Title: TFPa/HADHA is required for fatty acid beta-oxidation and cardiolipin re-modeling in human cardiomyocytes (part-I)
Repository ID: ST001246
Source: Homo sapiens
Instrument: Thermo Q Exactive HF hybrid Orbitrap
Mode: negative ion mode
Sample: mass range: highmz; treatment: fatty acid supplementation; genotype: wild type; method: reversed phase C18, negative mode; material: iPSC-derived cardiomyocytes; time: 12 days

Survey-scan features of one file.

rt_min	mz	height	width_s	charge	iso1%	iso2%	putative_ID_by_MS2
0.62	1500.0046	1.7e5	2	1	99	49
3.33	1813.7197	1.2e6	2	1	116	72
3.33	1827.7341	9.9e5	2	1	121	93
3.34	1830.7213	7.2e5	3	1	62	27
3.34	1455.5263	3.0e5	2	1	89	43
3.35	1213.5523	1.9e5	3	1	89	39
3.35	1803.6903	4.9e5	3	1	117	102
3.57	1537.9985	1.7e5	2	1	98	-
3.58	1588.0140	1.1e6	2	1	99	52
3.58	1609.9953	6.8e5	2	1	100	61
3.61	1586.9960	3.0e5	3	-	-	-
3.62	1590.0246	4.2e5	2	1	90	48
3.63	1540.0126	7.0e6	1	1	91	46
3.63	1561.9936	1.7e6	2	1	92	-
3.63	1585.9918	3.6e5	3	-	-	-
3.63	1644.0002	2.5e5	2	1	103	55
3.63	1619.9510	1.5e5	2	1	94	81
3.63	1583.9740	1.4e5	2	1	98	-
3.67	1249.7073	1.9e5	2	1	68	27
3.76	1233.7121	1.4e6	3	1	66	27
3.76	1209.6688	4.2e5	3	1	72	60
3.76	1219.6966	3.0e5	3	1	66	27
3.76	1255.6938	2.5e5	3	1	64	28
3.76	1315.7157	2.4e5	3	1	67	-
3.76	1236.6803	2.2e5	2	1	71	33
3.83	1513.9944	1.6e5	2	1	88	54
3.84	1492.0135	2.8e5	2	1	87	44
3.85	1542.0291	8.5e5	2	1	92	46
3.85	1564.0106	3.6e5	2	1	93	-
3.85	1592.0438	1.0e6	2	1	96	-
3.85	1618.0587	5.7e5	2	1	99	52
3.85	1614.0256	4.7e5	2	1	92	51
3.85	1640.0431	2.7e5	2	1	94	61
3.88	1590.0219	3.2e5	3	1	86	-
3.88	1617.0425	1.5e5	2	-	-	-
3.90	1518.0282	7.4e5	2	1	89	44
3.90	1594.0566	1.0e6	2	1	96	51
3.90	1648.0299	3.0e5	3	1	97	54
3.90	1642.0145	1.4e5	2	1	94	47
3.90	1544.0428	2.4e7	2	1	93	46
3.90	1566.0237	2.4e6	3	1	94	105
3.90	1543.8067	1.4e5	2	1	109	50
3.90	1580.0291	1.8e5	2	1	94	54
3.90	1588.0056	1.5e5	3	1	95	-
3.92	1623.9811	1.6e5	3	1	90	73
3.94	1652.0256	6.2e5	2	1	97	-
3.96	1716.0449	9.7e6	2	1	100	54
3.96	1630.0433	5.8e6	2	1	97	52
3.96	1738.0245	1.8e6	3	1	100	55
3.96	1570.0562	8.2e5	2	1	89	47
3.96	1654.0377	5.6e5	3	1	72	-
3.96	1666.0285	3.5e5	2	1	100	-
3.96	1820.0266	2.8e5	3	1	96	67
3.96	1680.0595	2.5e5	5	1	93	-
3.96	1620.0713	2.4e5	2	1	88	49
3.96	1595.0616	2.0e5	2	-	-	-
3.96	1708.0803	1.7e5	2	-	-	-
3.99	1743.0617	1.6e6	3	1	57	23
3.99	1692.0434	6.2e5	3	1	97	53
3.99	1764.0397	5.4e5	2	1	102	57
3.99	1714.0245	2.0e5	2	1	107	-
4.00	1742.0572	1.7e6	3	-	-	-
4.01	1718.0589	3.6e6	2	1	96	53
4.01	1656.0591	1.5e6	2	1	94	54
4.01	1632.0573	8.0e5	2	1	96	47
4.01	1668.0430	5.0e5	2	1	76	38
4.01	1741.0435	4.6e5	3	-	-	-
4.01	1606.0414	2.1e5	3	1	90	59
4.01	1872.0581	2.0e5	3	1	109	68
4.01	1594.0577	1.9e5	2	1	96	-
4.02	1768.0751	1.0e7	2	1	105	60
4.02	1682.0751	4.6e6	2	1	101	54
4.02	1706.0734	1.6e6	2	1	101	53
4.02	1596.0728	1.1e6	2	1	96	46
4.02	1620.0732	6.9e5	2	1	101	51
4.02	1644.0576	1.7e5	4	1	95	-
4.02	1790.0551	1.5e6	3	1	101	58
4.02	1704.0563	2.5e5	3	1	100	-
4.04	1794.0779	1.7e5	3	1	66	35
4.04	1558.0701	1.5e5	2	1	95	45
4.06	1766.0573	1.7e5	2	1	101	-
4.06	1746.0837	1.5e5	2	1	40	13
4.07	1721.0806	1.7e5	2	1	57	23
4.15	1608.0569	1.5e5	2	1	102	57
4.15	1572.0751	1.7e5	2	1	89	50
4.15	1496.0433	1.5e5	2	1	81	38
4.15	1448.0705	2.3e5	2	1	80	37
4.20	1311.7014	1.6e5	2	-	-	-
4.21	1660.0915	5.3e5	2	1	100	51
4.21	1522.0595	2.8e5	2	1	94	43
4.21	1682.0731	2.0e5	3	1	93	65
4.21	1546.0573	1.6e5	2	1	96	-
4.22	1261.7409	4.1e5	3	1	70	27
4.22	1954.2758	2.5e5	2	1	111	69
4.22	1548.0754	5.3e6	2	1	93	45
4.22	1572.0653	5.6e5	2	1	50	-
4.22	1976.2572	1.6e5	2	1	120	72
4.22	1598.0900	1.5e5	2	1	95	52
4.23	1570.0559	8.7e5	3	1	93	-
4.23	1644.0966	4.0e5	2	1	95	50
4.23	1666.0798	1.7e5	2	1	96	54
4.24	1277.7147	1.4e5	3	1	66	53
4.26	1241.7387	3.3e5	3	1	67	27
4.29	1696.0768	2.0e5	2	-	-	-
4.29	1639.0838	1.7e5	2	1	97	52
4.29	1563.0499	1.7e5	2	-	-	-
4.29	1205.7545	1.4e5	3	-	-	-
4.30	1697.0815	1.8e5	2	-	-	-
4.30	1564.0541	1.5e5	2	-	-	-
4.31	1231.7695	2.0e5	3	1	75	30
4.35	1671.0694	2.4e5	3	-	-	-
4.36	1672.0753	8.6e5	2	1	86	49
4.36	1565.0642	5.5e5	2	1	85	46
4.36	1694.0564	3.8e5	3	1	88	-
4.37	1225.7427	3.8e6	2	1	68	28
4.37	1285.7642	1.6e6	2	1	72	30
4.37	1261.7194	1.0e6	2	1	73	56
4.37	1271.7483	4.7e5	2	1	75	29
4.37	1288.7344	3.9e5	2	1	70	30
4.37	1307.7450	2.4e5	2	1	69	30
4.37	1353.7510	2.1e5	2	1	70	34
4.38	1744.0718	3.1e5	1	1	100	57
4.38	1615.0796	4.2e5	6	-	-	-
4.38	1721.0851	2.4e5	2	-	-	-
4.38	1698.0880	1.9e5	3	1	65	32
4.39	1722.0908	2.6e6	2	1	102	55
4.39	1665.0960	2.8e5	7	-	-	-
4.41	1772.1055	7.7e7	3	1	104	58
4.41	1647.0695	1.2e6	4	1	101	51
4.41	1794.0857	1.1e6	5	1	103	-
4.41	1686.1050	9.7e5	2	1	97	52
4.41	1751.1159	8.0e5	3	-	-	-
4.41	1712.1201	5.9e5	2	1	93	49
4.41	1772.3961	5.2e5	3	-	-	-
4.41	1773.4852	3.6e5	3	1	75	-
4.41	1666.0987	3.2e5	3	-	-	-
4.41	1211.7413	3.0e5	3	-	-	-
4.41	1558.0221	2.6e5	4	-	-	-
4.41	1660.0902	2.1e5	3	-	-	-
4.41	1684.0906	2.0e5	3	1	112	-
4.41	1582.0213	2.0e5	2	1	92	-
4.41	1771.8111	4.7e5	4	1	99	-
4.41	1771.0927	4.1e5	3	-	-	-
4.41	1710.1034	1.9e5	2	1	66	-
4.43	1748.1060	3.8e6	3	1	105	57
4.43	1773.3998	4.7e5	3	1	59	25
4.43	1771.7302	2.2e5	4	1	96	47
4.43	1768.0750	1.6e5	3	1	97	-
4.43	1608.0579	7.3e6	2	1	96	46
4.43	1770.0881	4.5e5	3	-	-	-
4.43	1752.1170	3.4e5	3	-	-	-
4.43	1774.3389	3.1e5	3	-	-	-
4.43	1212.7445	2.8e5	3	-	-	-
4.43	1584.0490	2.6e5	4	-	-	-
4.43	1444.0118	2.2e5	2	1	89	-
4.44	1798.1177	1.4e6	2	1	100	59
4.44	1796.0920	6.2e5	5	1	42	-
4.44	1604.1130	4.6e5	2	1	86	45
4.46	1634.0738	4.5e6	2	1	95	51
4.46	1697.0844	1.3e6	2	1	99	57
4.46	1691.1129	4.8e5	3	1	105	49
4.46	1470.0269	4.6e5	2	1	73	36
4.46	1641.0958	3.2e5	4	-	-	-
4.46	1719.0616	2.1e5	3	1	107	-
4.46	1661.0957	1.8e5	2	1	63	-
4.48	1496.0437	2.9e6	3	1	88	44	C80H153O20P2-
4.48	1611.0773	1.2e6	3	1	53	22
4.48	1673.0845	6.7e5	4	1	101	63
4.48	1559.0527	6.4e5	3	1	93	48
4.48	1616.0897	4.6e5	3	1	117	73
4.48	1622.0601	3.6e5	3	1	114	-
4.48	1566.0743	3.3e5	3	1	94	-
4.48	1642.1028	3.2e5	5	1	81	-
4.48	1667.1133	2.7e5	3	1	99	41
4.48	1553.0806	2.0e5	2	1	90	49
4.48	1535.0531	1.9e5	4	-	-	-
4.48	1590.0720	1.7e5	3	1	94	-
4.48	1695.0612	1.5e5	5	-	-	-
4.48	1639.0824	1.5e5	3	1	53	-
4.49	1725.1088	4.0e5	4	1	55	-
4.49	1650.0885	3.1e5	4	-	-	-
4.50	1700.1015	4.2e5	4	1	52	19
4.50	1585.0679	3.7e5	3	1	99	52
4.50	1696.0710	1.8e5	5	-	-	-
4.50	1676.0996	1.8e5	5	1	42	-
4.50	1721.0791	1.5e5	5	-	-	-
4.52	1624.0763	3.8e5	5	-	-	-
4.52	1671.0595	1.8e5	4	1	74	-
4.52	1536.0571	1.7e5	4	1	54	-
4.52	1646.0535	1.7e5	4	-	-	-
4.52	1651.0928	1.5e5	4	1	37	17
4.53	1625.0821	3.6e5	3	1	51	20
4.53	1598.0623	3.4e5	6	1	83	49
4.53	1542.0752	1.8e5	3	1	93	-
4.54	1574.0645	4.9e5	3	1	89	49
4.54	1593.0937	2.8e5	7	1	58	-
4.54	1596.0346	2.0e5	3	1	106	-
4.54	1619.1201	1.8e5	4	1	36	-
4.55	1568.0912	7.5e5	3	1	95	49
4.55	1591.0759	2.8e5	3	1	123	-
4.56	1590.0725	2.9e5	3	-	-	-
4.56	1622.1377	1.4e5	2	1	97	37
4.57	1544.0707	1.7e5	2	1	90	47
4.57	1555.0952	2.3e5	2	1	89	46
4.58	1561.0710	2.0e5	2	1	92	52
4.58	1548.0723	1.5e5	2	1	88	88
4.59	1543.1499	2.4e5	2	1	80	40
4.59	1465.0738	2.2e5	1	1	89	42
4.59	1511.0792	1.9e5	2	1	98	-
4.60	1489.0961	6.1e5	3	1	100	72
4.60	1476.1011	5.4e5	2	1	99	67
4.60	1532.1359	4.1e5	5	1	91	46
4.60	1513.0936	2.7e5	3	1	80	-
4.60	1440.1057	2.6e5	5	-	-	-
4.60	1446.6129	2.0e5	4	2	188	-
4.61	1464.1494	6.2e6	4	1	89	43
4.61	1450.1340	2.3e6	4	1	88	41
4.61	1546.1521	3.9e5	4	1	87	45
4.61	1802.4171	1.5e5	3	1	61	59
4.61	1472.1203	1.5e5	5	-	-	-
4.62	1808.4239	1.9e5	3	2	231	-
4.64	1518.1290	4.5e5	4	1	62	22
4.64	1590.1316	8.4e5	4	1	96	50
4.64	1503.1119	1.7e5	4	1	101	66
4.65	1441.0992	2.8e5	5	1	87	50
4.66	1459.6171	1.8e5	5	2	158	-
4.67	1515.1126	1.4e6	2	1	91	50
4.67	1537.0936	4.4e5	2	1	95	105
4.67	1701.1162	1.6e5	2	1	99	57
4.68	1626.0954	5.6e5	2	1	100	54
4.68	1618.1065	1.4e5	2	1	105	-
4.69	1648.0764	2.1e5	2	1	104	-
4.69	1594.1025	2.0e5	2	1	80	45
4.69	1620.1176	1.5e5	3	1	68	-
4.70	1518.0745	1.3e6	2	1	90	49
4.70	1543.0619	2.8e5	4	1	44	-
4.71	1528.1064	1.6e5	2	1	87	46
4.71	1457.0639	3.0e5	3	-	-	-
4.73	1207.7696	1.3e6	3	1	68	27
4.73	1470.0761	1.3e6	2	1	85	42
4.73	1540.0526	1.0e6	3	1	87	50
4.73	1233.7845	7.7e5	3	1	69	30
4.73	1493.1333	4.3e5	2	1	83	41
4.73	1456.0605	3.8e5	3	-	-	-
4.73	1467.1158	1.8e5	5	-	-	-
4.73	1458.0668	1.5e5	3	-	-	-
4.74	1563.1079	2.0e5	3	1	67	-
4.77	1566.0632	1.9e5	3	1	85	-
4.78	1259.8003	1.3e6	3	1	74	31
4.79	1619.1106	7.0e5	2	-	-	-
4.79	1522.1068	4.8e5	2	1	87	46
4.79	1645.1284	4.4e5	2	1	101	50
4.79	1544.0883	3.2e5	3	1	96	48
4.79	1508.0918	2.6e5	2	1	94	43
4.79	1701.1157	2.3e5	2	1	93	56
4.79	1727.1308	1.5e5	2	1	91	50
4.79	1568.0811	1.4e5	3	1	98	-
4.79	1802.1530	1.4e5	1	1	93	59
4.80	1695.1428	2.6e5	2	1	103	58
4.80	1478.0590	1.5e5	2	1	95	45
4.80	1669.1270	4.5e5	2	1	97	55
4.80	1594.1044	1.9e5	6	1	91	-
4.81	1558.1057	5.3e5	5	1	95	-
4.81	1502.0593	1.7e5	3	-	-	-
4.82	1528.0740	3.2e5	4	1	99	50
4.82	1503.0620	1.6e5	2	-	-	-
4.83	1573.1250	1.6e6	5	-	-	-
4.83	1608.1219	1.4e6	4	1	104	55
4.83	1545.1618	3.9e5	3	1	97	46
4.83	1704.1394	1.7e5	4	1	101	56
4.85	1622.1360	6.9e6	3	1	92	48
4.85	1981.8972	2.9e5	3	2	235	-
4.85	1956.8896	1.7e5	3	2	208	-
4.85	1620.1207	1.8e6	4	1	98	-
4.85	1572.1212	1.7e6	5	-	-	-
4.88	1570.1037	3.6e5	4	1	92	-
4.88	1645.1255	2.0e5	2	-	-	-
4.88	1970.9001	1.4e5	3	-	-	-
4.89	1598.1350	1.3e6	2	1	88	45
4.89	1648.1508	7.8e5	3	1	88	47
4.89	1646.1345	5.0e5	2	1	88	-
4.89	1584.1212	4.0e5	2	1	104	55
4.89	1634.1367	2.4e5	2	1	101	56
4.89	1596.1200	6.0e5	5	1	91	-
4.89	1674.1679	3.0e5	2	1	98	59
4.89	1534.1040	1.8e5	2	1	94	47
4.91	1611.1399	5.1e5	3	1	52	19
4.91	1625.1556	1.9e6	3	1	53	21
4.91	1560.1219	1.4e6	4	1	94	52
4.91	1959.9082	1.7e5	3	1	53	14
4.91	1959.4050	1.6e5	3	1	94	37
4.91	1656.1411	1.6e5	4	1	94	54
4.93	1578.1498	2.9e5	3	1	30	-
4.93	1933.8976	1.6e5	3	2	194	-
4.94	1574.1378	5.8e6	3	1	96	49
4.94	1908.8900	3.4e5	2	2	223	-
4.96	1546.1064	3.4e6	3	1	94	-
4.96	1496.0701	1.4e6	2	1	91	47
4.96	1285.0298	2.8e5	2	1	76	37
4.96	1507.0953	1.8e6	3	1	89	43
4.96	1489.0485	5.9e5	3	1	93	46
4.96	1253.7726	4.1e5	4	1	65	30
4.96	1568.0875	2.0e5	3	1	99	-
4.96	1313.7948	2.0e5	4	1	75	30
4.97	1528.0584	4.0e5	3	1	95	-
4.97	1500.0756	7.4e6	2	1	88	43
4.97	1589.0949	1.6e5	3	1	90	48
4.98	1539.0846	1.7e6	3	1	92	47
4.98	1600.1548	6.0e5	3	1	97	58
4.98	1578.0930	5.4e5	4	1	94	-
4.98	1586.1377	2.4e5	3	1	95	53
4.99	1533.1117	1.1e6	2	1	101	49
4.99	1522.0856	6.7e5	6	1	98	52
4.99	1526.0935	2.7e5	3	-	-	-
5.00	1622.1382	1.9e5	4	1	105	-
5.00	1572.1209	2.1e6	3	1	96	-
5.00	1626.1678	1.1e6	2	1	99	50
5.00	1515.0642	6.3e5	2	1	86	48
5.00	1612.1532	4.4e5	2	1	100	53
5.00	1594.1046	2.2e5	3	1	92	-
5.00	1527.0953	2.1e5	3	-	-	-
5.01	1258.0304	2.8e5	2	1	79	31
5.02	1548.1015	2.5e6	3	1	95	50
5.02	1279.8262	4.0e5	4	1	74	-
5.02	1631.1040	1.4e5	4	1	57	26
5.03	1554.0757	1.1e6	3	1	97	55
5.03	1630.1004	1.5e5	3	-	-	-
5.03	1530.0629	1.9e6	4	1	95	48
5.03	1576.0430	1.8e5	2	1	94	-
5.04	1552.0308	2.0e5	2	1	92	-
5.05	1480.0420	6.3e5	2	1	93	46
5.05	1557.0834	2.8e5	3	1	48	15
5.05	1512.0445	2.4e5	2	1	95	55
5.05	1504.0588	2.3e5	3	1	92	-
5.05	1604.1112	2.0e5	9	1	89	54
5.06	1531.0932	9.8e5	2	-	-	-
5.06	1481.0756	4.1e5	2	-	-	-
5.06	1554.1110	5.7e5	3	-	-	-
5.08	1576.1315	3.8e5	3	1	90	46
5.08	1498.0849	2.6e5	6	1	87	-
5.08	1590.1485	7.5e5	3	1	96	50
5.08	1595.1461	4.9e5	3	-	-	-
5.09	1608.1583	1.4e6	3	1	99	56
5.09	1626.1693	6.8e5	3	1	94	56
5.09	1594.1432	5.5e5	3	-	-	-
5.09	1556.1111	4.5e5	5	-	-	-
5.11	1524.1012	1.2e6	2	1	95	49
5.11	1506.0919	9.1e5	2	1	95	48
5.11	1616.1653	2.7e5	2	1	100	-
5.11	1602.1296	1.6e5	5	1	96	-
5.11	1583.1428	1.5e5	9	-	-	-
5.11	1634.1739	4.8e5	3	1	96	58
5.11	1621.1644	2.0e5	5	1	98	73
5.11	1277.8102	1.8e5	4	1	72	-
5.12	1482.0551	4.6e5	2	1	86	44
5.13	1532.1051	8.9e5	3	1	93	52
5.14	1580.1339	4.1e5	5	1	93	66
5.14	1642.1816	3.0e5	3	1	97	59
5.14	1629.1710	1.8e5	5	-	-	-
5.14	1630.1512	1.8e5	4	1	75	56
5.16	1509.1094	1.8e5	4	1	47	18
5.16	1660.1925	1.6e5	3	1	103	71
5.16	1607.1449	1.5e5	6	-	-	-
5.16	1620.1709	2.2e5	6	-	-	-
5.17	1637.1909	2.0e5	3	1	60	35
5.17	1604.1660	1.7e5	2	1	100	105
5.17	1618.1807	3.1e5	2	1	105	-
5.18	1557.1281	3.7e5	3	1	62	30
5.18	1596.1781	2.8e5	3	1	68	-
5.18	1611.1776	2.1e5	2	-	-	-
5.18	1568.1652	2.1e5	2	-	-	-
5.18	1570.1595	1.5e5	3	1	76	-
5.18	1594.1804	4.5e5	2	1	93	-
5.19	1569.1688	2.1e5	2	-	-	-
5.19	1514.0794	4.2e5	5	1	81	-
5.19	1276.0193	2.7e5	3	1	88	41
5.19	1506.0893	2.6e5	6	1	105	-
5.19	1572.0979	2.0e5	1	-	-	-
5.20	1490.0970	2.4e6	3	1	93	46
5.20	1464.0767	5.4e5	2	1	95	46
5.21	1468.0141	6.6e5	3	1	99	46
5.21	1488.0417	2.5e5	3	1	86	-
5.22	1446.0335	3.4e7	3	1	93	44	C82H147N2O14P2-
5.22	1261.8152	4.4e6	4	1	73	32
5.22	1516.1103	1.6e6	3	1	99	49
5.22	1512.0628	4.6e5	4	1	92	-
5.22	1468.1163	2.4e5	2	1	78	41
5.22	1369.0526	2.4e5	3	1	94	51
5.22	1446.2470	2.0e5	3	1	93	46
5.22	1985.3293	3.0e5	3	1	116	71
5.22	1445.8188	2.2e5	3	1	93	39
5.23	1519.1264	2.9e5	3	-	-	-
5.24	1238.8101	1.5e5	4	1	25	-
5.25	1453.1117	4.5e6	3	1	95	47
5.25	1235.7996	1.7e6	4	1	67	26
5.25	1583.2184	1.7e5	3	1	74	58
5.25	1472.0491	1.4e7	3	1	96	46
5.25	1532.1052	1.6e6	3	1	95	50
5.25	1491.0648	3.0e5	2	-	-	-
5.25	1520.2224	2.1e5	3	1	103	54
